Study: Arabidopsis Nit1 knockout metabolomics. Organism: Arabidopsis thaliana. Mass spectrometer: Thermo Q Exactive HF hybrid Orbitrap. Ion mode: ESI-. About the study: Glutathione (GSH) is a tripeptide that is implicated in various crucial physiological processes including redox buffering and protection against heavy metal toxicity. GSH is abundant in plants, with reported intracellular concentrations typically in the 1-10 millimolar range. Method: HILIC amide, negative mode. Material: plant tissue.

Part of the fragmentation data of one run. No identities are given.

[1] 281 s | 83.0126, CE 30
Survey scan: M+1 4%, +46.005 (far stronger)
(55.0176 89)
(64.0761 2)
(71.0127 4)
(83.0126 100)

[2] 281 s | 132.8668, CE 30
(71.0129 1)
(72.9917 3)
(75.0074 2)
(115.0025 2)
(132.8669 100)

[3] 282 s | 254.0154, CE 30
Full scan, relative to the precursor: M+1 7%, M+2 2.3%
(61.9870 100)

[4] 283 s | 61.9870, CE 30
(61.9870 100)

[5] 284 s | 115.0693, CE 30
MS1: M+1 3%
(59.0124 3)
(71.0125 1)
(73.0039 1)
(87.0074 4)
(115.0693 100)

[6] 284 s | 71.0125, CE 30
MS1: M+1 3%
(53.0019 11)
(68.9968 4)
(71.0125 100)

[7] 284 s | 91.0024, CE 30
(63.6897 95)
(71.4979 100)
(71.7886 95)
(72.4373 94)
(80.5329 89)
(81.2232 87)

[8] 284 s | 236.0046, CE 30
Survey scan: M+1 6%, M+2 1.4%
(61.9870 100)
(142.9977 11)
(173.0090 1)

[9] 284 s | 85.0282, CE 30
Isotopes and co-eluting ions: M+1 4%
(55.0176 100)
(55.4716 9)
(57.0333 79)
(60.2331 8)
(81.4788 9)
(85.0282 55)

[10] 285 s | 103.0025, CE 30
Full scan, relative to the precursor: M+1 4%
(59.0125 100)
(103.0025 6)

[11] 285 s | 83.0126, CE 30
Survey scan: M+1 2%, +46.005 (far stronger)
(54.0742 3)
(55.0176 83)
(71.0127 4)
(83.0126 100)

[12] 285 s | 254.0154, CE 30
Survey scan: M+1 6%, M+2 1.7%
(61.9870 100)

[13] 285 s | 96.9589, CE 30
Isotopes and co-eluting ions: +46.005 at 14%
(78.9578 2)
(79.9561 5)
(96.9589 100)

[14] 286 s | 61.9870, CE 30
(61.9870 100)

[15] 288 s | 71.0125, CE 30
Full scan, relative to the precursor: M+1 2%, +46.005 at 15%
(53.0020 11)
(68.9969 3)
(71.0125 100)

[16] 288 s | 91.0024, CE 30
(50.7379 100)
(60.5297 100)

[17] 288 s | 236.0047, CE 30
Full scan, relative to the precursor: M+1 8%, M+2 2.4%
(61.9870 100)
(142.9977 11)

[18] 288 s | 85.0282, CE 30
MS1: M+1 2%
(55.0176 100)
(57.0334 70)
(85.0283 47)

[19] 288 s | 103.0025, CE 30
(50.3909 1)
(59.0125 100)
(59.6406 1)
(77.3811 1)
(96.0702 1)
(103.0023 7)

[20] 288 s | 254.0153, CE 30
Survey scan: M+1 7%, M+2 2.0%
(61.9870 100)
(216.6057 1)

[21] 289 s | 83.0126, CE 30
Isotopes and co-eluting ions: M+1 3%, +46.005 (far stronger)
(55.0176 73)
(71.0119 5)
(83.0126 100)

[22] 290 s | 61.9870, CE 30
(61.9870 100)

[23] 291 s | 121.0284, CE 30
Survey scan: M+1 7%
(62.9722 2)
(66.4523 2)
(87.3754 2)
(121.0283 100)

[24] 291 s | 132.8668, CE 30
(71.0125 1)
(72.9919 3)
(75.0075 3)
(132.8668 100)

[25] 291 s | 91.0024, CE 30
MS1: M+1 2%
(60.4963 93)
(61.1938 100)

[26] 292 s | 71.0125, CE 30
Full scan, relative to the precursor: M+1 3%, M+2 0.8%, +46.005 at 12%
(53.0020 11)
(68.9969 4)
(71.0125 100)

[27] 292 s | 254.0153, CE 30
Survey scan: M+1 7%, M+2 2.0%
(61.9870 100)
(216.6296 1)

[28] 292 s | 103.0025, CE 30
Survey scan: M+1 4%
(59.0125 100)
(103.0026 5)

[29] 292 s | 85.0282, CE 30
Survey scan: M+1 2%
(55.0176 100)
(57.0334 63)
(58.3321 14)
(63.3361 14)
(85.0285 32)

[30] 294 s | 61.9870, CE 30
(61.9870 100)

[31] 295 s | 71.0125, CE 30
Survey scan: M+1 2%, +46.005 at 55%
(53.0020 10)
(68.9968 3)
(71.0126 100)

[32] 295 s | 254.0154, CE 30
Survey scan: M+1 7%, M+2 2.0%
(61.9870 100)

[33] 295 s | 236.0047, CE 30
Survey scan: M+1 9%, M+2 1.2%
(61.9870 100)
(121.0284 3)
(142.9977 11)
(173.0092 1)

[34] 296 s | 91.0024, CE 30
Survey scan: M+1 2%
(54.3934 100)
(85.5191 98)
(89.4058 94)

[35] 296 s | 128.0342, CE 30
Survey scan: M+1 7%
(82.0288 2)
(128.0343 100)

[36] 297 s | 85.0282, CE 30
(55.0177 100)
(57.0334 57)
(60.9525 16)
(85.0285 21)

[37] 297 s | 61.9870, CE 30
(61.9870 100)

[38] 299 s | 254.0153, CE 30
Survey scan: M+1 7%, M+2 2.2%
(61.9870 100)
(142.9976 1)

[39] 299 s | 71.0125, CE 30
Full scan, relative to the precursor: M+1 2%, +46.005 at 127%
(53.0020 10)
(68.9968 3)
(71.0126 100)

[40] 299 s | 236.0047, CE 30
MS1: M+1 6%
(61.9870 100)
(142.9977 10)
(173.0086 1)

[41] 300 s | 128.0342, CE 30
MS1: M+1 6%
(82.0285 3)
(128.0343 100)

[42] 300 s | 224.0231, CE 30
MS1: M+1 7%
(61.9870 17)
(149.9857 100)
(178.0171 9)
(224.0232 14)

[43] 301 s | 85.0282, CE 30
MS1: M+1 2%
(51.3987 18)
(55.0177 100)
(57.0333 45)
(73.7418 22)
(75.4538 21)
(85.0282 28)

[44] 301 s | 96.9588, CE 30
(78.9577 1)
(79.9561 6)
(96.9589 100)

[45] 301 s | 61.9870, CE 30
(61.9870 100)

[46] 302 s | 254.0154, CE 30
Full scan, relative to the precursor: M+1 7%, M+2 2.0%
(61.9870 100)
(213.2695 2)

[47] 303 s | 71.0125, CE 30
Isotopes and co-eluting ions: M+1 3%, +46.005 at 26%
(53.0019 12)
(68.9968 4)
(71.0126 100)

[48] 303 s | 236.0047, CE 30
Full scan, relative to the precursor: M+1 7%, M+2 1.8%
(61.9870 100)
(142.9976 10)
(173.0085 2)

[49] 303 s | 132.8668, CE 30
(71.0124 1)
(72.9920 1)
(75.0074 1)
(115.0025 1)
(132.8669 100)

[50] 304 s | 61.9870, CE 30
(61.9870 100)

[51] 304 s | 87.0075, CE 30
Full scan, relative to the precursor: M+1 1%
(71.1773 3)
(87.0075 100)

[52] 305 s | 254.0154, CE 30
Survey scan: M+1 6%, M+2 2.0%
(61.9870 100)
(142.9976 1)

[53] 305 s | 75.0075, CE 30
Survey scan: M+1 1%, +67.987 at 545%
(67.6514 13)
(75.0077 100)

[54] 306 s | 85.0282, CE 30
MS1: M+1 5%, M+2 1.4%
(55.0176 100)
(57.0332 38)
(63.9656 21)
(85.0283 29)

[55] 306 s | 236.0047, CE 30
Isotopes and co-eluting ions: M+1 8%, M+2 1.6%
(61.9870 100)
(142.9977 10)
(173.0081 1)

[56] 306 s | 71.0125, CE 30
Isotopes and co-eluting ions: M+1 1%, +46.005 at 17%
(53.0019 12)
(68.9969 4)
(71.0126 100)

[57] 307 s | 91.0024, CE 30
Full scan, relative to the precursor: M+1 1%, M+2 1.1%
(62.2778 96)
(65.9949 100)
(78.3903 96)

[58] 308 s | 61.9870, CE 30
(61.9870 100)

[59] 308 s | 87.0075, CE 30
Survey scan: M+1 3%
(55.9593 3)
(59.0125 3)
(83.0209 3)
(87.0076 100)

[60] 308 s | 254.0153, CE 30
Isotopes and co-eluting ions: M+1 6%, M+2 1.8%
(61.9870 100)
(142.9978 1)
(215.5730 1)

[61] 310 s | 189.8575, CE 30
(61.9870 14)
(143.8642 100)
(161.8749 50)
(189.8576 15)

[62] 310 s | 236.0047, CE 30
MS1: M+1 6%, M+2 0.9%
(61.9871 100)
(142.9977 11)
(173.0088 1)

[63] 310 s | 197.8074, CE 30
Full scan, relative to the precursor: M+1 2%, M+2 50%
(61.9870 2)
(160.8413 37)
(162.8383 100)
(197.8075 87)
